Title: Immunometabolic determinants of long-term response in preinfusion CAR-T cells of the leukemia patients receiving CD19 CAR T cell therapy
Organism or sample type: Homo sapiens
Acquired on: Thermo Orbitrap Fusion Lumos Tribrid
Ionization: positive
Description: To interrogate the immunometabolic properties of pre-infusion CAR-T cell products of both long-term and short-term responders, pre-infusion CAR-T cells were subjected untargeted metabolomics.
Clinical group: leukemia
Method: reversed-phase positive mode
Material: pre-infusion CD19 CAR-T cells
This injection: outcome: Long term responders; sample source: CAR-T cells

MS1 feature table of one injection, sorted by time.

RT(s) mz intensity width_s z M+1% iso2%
153 135.9453 1.1e6 4 - - -
153 118.9426 8.4e5 15 - - -
153 224.0682 3.0e5 17 - - -
153 113.1072 7.4e5 17 - - -
153 126.0549 6.3e5 27 - - -
154 129.0658 6.7e5 52 - - -
154 136.0215 1.8e5 169 - - -
154 136.0756 7.1e5 4 - - -
154 178.2834 3.0e5 8 - - -
156 135.9453 1.1e6 3 - - -
156 141.0658 9.1e5 71 - - -
156 137.0708 2.1e5 64 - - -
158 266.9984 2.0e5 126 - - -
158 105.0483 1.4e6 2 - - -
158 104.0421 1.3e6 2 - - -
158 113.0345 9.2e5 13 - - -
159 181.0261 1.0e6 6 - - -
159 358.0676 1.0e6 181 - - -
159 131.0523 4.1e5 25 - - -
160 130.0498 7.4e5 13 - - -
160 327.0083 6.0e5 196 - - -
160 194.9889 2.1e5 10 - - -
160 226.0839 1.8e5 6 - - -
160 184.0277 1.8e5 10 - - -
160 222.9839 8.6e5 11 1 14 -
160 282.0511 6.1e5 131 - - -
160 239.9866 3.5e5 11 - - -
160 191.0339 3.5e5 11 - - -
160 197.0271 2.3e5 10 - - -
161 274.9552 2.3e5 10 - - -
161 289.0751 8.5e5 8 1 11 -
161 103.0358 8.4e5 6 - - -
161 307.0381 8.4e5 8 - - -
161 145.0410 7.8e5 9 1 11 -
161 420.0739 6.2e5 8 1 17 -
161 183.0384 4.2e5 10 - - -
161 395.9988 2.3e5 10 - - -
162 287.0793 4.1e5 9 - - -
162 381.0345 3.1e5 11 - - -
162 305.0902 2.4e5 9 - - -
162 367.0457 2.1e5 10 - - -
163 267.0801 5.8e5 9 1 23 -
163 221.9762 3.6e5 10 - - -
163 145.1336 3.2e5 157 - - -
163 299.0302 1.1e6 9 1 12 11
163 316.0328 7.1e5 8 - - -
163 179.0166 6.8e5 11 - - -
163 405.1093 5.4e5 8 1 15 -
163 521.1370 3.6e5 183 - - -
163 202.0007 3.5e5 10 - - -
163 202.0326 3.4e5 5 - - -
164 136.0756 8.7e5 9 - - -
164 167.0228 7.6e5 10 - - -
164 201.9905 6.5e5 9 - - -
164 202.9967 5.9e5 11 - - -
164 185.0340 5.6e5 10 - - -
164 207.0114 4.1e5 11 - - -
164 211.0331 3.9e5 11 - - -
164 211.9915 2.9e5 9 - - -
164 284.0612 2.5e5 9 - - -
164 147.0441 2.4e5 16 - - -
164 298.0229 1.8e5 10 - - -
164 305.0405 1.8e5 10 - - -
164 103.0367 7.1e5 3 - - -
164 125.0363 6.7e5 30 - - -
164 447.1180 5.4e5 182 - - -
164 119.0491 2.1e5 15 - - -
164 140.0705 1.9e5 25 - - -
165 165.0546 8.6e5 16 1 15 -
165 137.0790 2.2e5 22 - - -
166 135.9453 8.2e5 4 - - -
166 322.0769 5.4e5 6 - - -
166 123.0441 5.0e5 18 - - -
167 137.1324 1.2e6 13 - - -
167 344.0589 3.1e5 5 - - -
168 283.0305 1.1e6 137 - - -
168 113.0345 8.7e5 5 - - -
168 129.1273 3.0e5 183 - - -
169 127.0502 3.9e5 135 - - -
169 182.9620 1.7e5 58 - - -
170 207.0315 2.3e5 66 - - -
171 227.0399 3.1e5 126 - - -
171 225.0672 1.9e5 24 - - -
171 285.0273 1.8e5 7 - - -
172 135.9453 1.1e6 7 - - -
172 139.0501 4.1e5 4 - - -
172 308.0912 2.0e5 20 - - -
172 200.9724 3.5e5 138 - - -
173 124.0393 7.1e5 9 - - -
173 503.1075 4.3e5 182 - - -
173 113.1072 6.3e5 4 1 10 -
173 113.9636 5.6e5 22 - - -
173 140.0703 1.8e5 8 - - -
174 137.1324 1.2e6 3 - - -
174 130.0498 6.9e5 8 - - -
174 129.0546 2.2e5 93 - - -
174 160.1161 2.0e5 152 - - -
175 113.0345 9.2e5 6 - - -
175 136.9531 3.9e5 129 - - -
176 116.9661 8.0e5 14 - - -
177 135.9453 1.1e6 6 - - -
177 118.9426 9.8e5 46 - - -
177 113.1072 6.7e5 8 - - -
178 137.1324 1.2e6 7 - - -
178 113.9636 5.7e5 5 - - -
178 125.0363 5.6e5 6 - - -
178 164.9480 2.2e5 72 - - -
178 371.1369 2.1e5 86 - - -
179 113.0345 8.7e5 13 - - -
179 359.0286 4.2e5 181 - - -
179 227.0223 1.2e6 134 - - -
180 242.2018 1.9e5 7 - - -
180 139.0501 4.6e5 44 - - -
180 235.1694 3.5e5 190 - - -
180 138.0661 1.8e5 19 - - -
181 116.9661 7.6e5 5 - - -
181 322.0770 7.2e5 8 1 13 -
182 132.1018 1.2e6 2 - - -
182 344.0590 3.1e5 7 - - -
182 125.0363 6.0e5 4 - - -
182 375.0776 3.5e5 135 - - -
183 308.0820 9.4e5 8 2 42 -
183 484.1168 3.9e5 8 1 24 -
183 637.1170 1.8e5 4 - - -
184 635.1409 3.0e5 7 - - -
185 326.0569 1.8e5 8 - - -
186 135.9453 1.0e6 10 - - -
186 113.1072 7.1e5 16 - - -
186 113.9636 5.7e5 27 - - -
186 122.0964 5.1e5 58 - - -
186 224.0683 3.2e5 9 - - -
186 133.1052 3.1e5 9 - - -
186 137.0709 2.0e5 69 - - -
187 125.0363 6.8e5 7 - - -
188 299.0795 1.1e6 134 - - -
188 127.0389 7.8e5 61 - - -
188 116.9661 8.3e5 14 - - -
188 135.1168 3.8e5 179 - - -
189 137.1324 1.2e6 6 - - -
189 178.2842 3.9e5 10 - - -
189 123.1168 3.2e5 28 - - -
189 269.9778 2.3e5 15 - - -
189 144.9612 2.1e5 76 - - -
190 113.0344 7.8e5 3 - - -
191 268.9784 8.6e5 181 - - -
191 331.0022 2.5e5 153 - - -
191 504.1081 2.2e5 117 - - -
192 126.0549 6.5e5 46 - - -
192 128.0706 4.3e5 12 - - -
192 244.0494 2.4e5 8 - - -
192 226.0475 1.9e5 10 - - -
192 140.0705 1.8e5 37 - - -
192 189.0894 1.7e5 5 - - -
193 124.0757 1.0e6 7 - - -
193 110.0600 6.4e5 8 - - -
193 371.0792 4.5e5 132 - - -
193 202.0886 1.9e5 14 - - -
193 411.0849 1.8e5 5 - - -
194 142.0863 3.6e5 8 - - -
194 287.0083 3.6e5 8 - - -
194 232.0561 2.4e5 8 - - -
194 202.0888 2.3e5 9 - - -
194 419.1405 2.3e5 7 - - -
194 413.1235 2.3e5 7 - - -
194 419.0931 2.0e5 6 - - -
194 124.0393 6.7e5 33 - - -
194 258.0552 2.1e5 8 - - -
194 242.0111 1.8e5 7 - - -
195 127.0502 3.4e5 49 - - -
195 286.9890 3.0e5 133 - - -
195 135.9453 1.0e6 7 - - -
195 113.0345 9.5e5 8 - - -
195 374.0810 5.8e5 142 - - -
195 134.9868 3.3e5 73 - - -
197 125.0363 6.2e5 9 - - -
199 135.9453 1.1e6 2 - - -
199 114.0549 6.0e5 23 - - -
199 131.0523 3.3e5 10 - - -
199 300.0798 1.8e5 25 - - -
199 301.0588 8.0e5 134 - - -
199 226.0599 1.7e5 25 - - -
200 137.1324 1.2e6 7 - - -
200 115.0501 4.9e5 8 - - -
201 144.0656 4.0e5 156 - - -
201 113.0345 8.3e5 5 - - -
201 113.1072 6.9e5 5 - - -
201 123.1168 3.0e5 5 - - -
201 349.1178 1.9e5 18 - - -
202 125.0363 5.9e5 4 - - -
202 116.9661 8.4e5 29 - - -
204 118.9426 8.3e5 5 - - -
204 137.1324 1.1e6 4 - - -
204 446.1206 9.0e5 183 - - -
206 667.1977 2.0e5 11 - - -
207 137.1324 1.2e6 2 - - -
208 118.9426 8.9e5 25 - - -
208 131.0523 3.5e5 17 - - -
208 135.9453 1.1e6 13 - - -
208 334.1024 3.3e5 11 - - -
210 130.0498 7.5e5 28 - - -
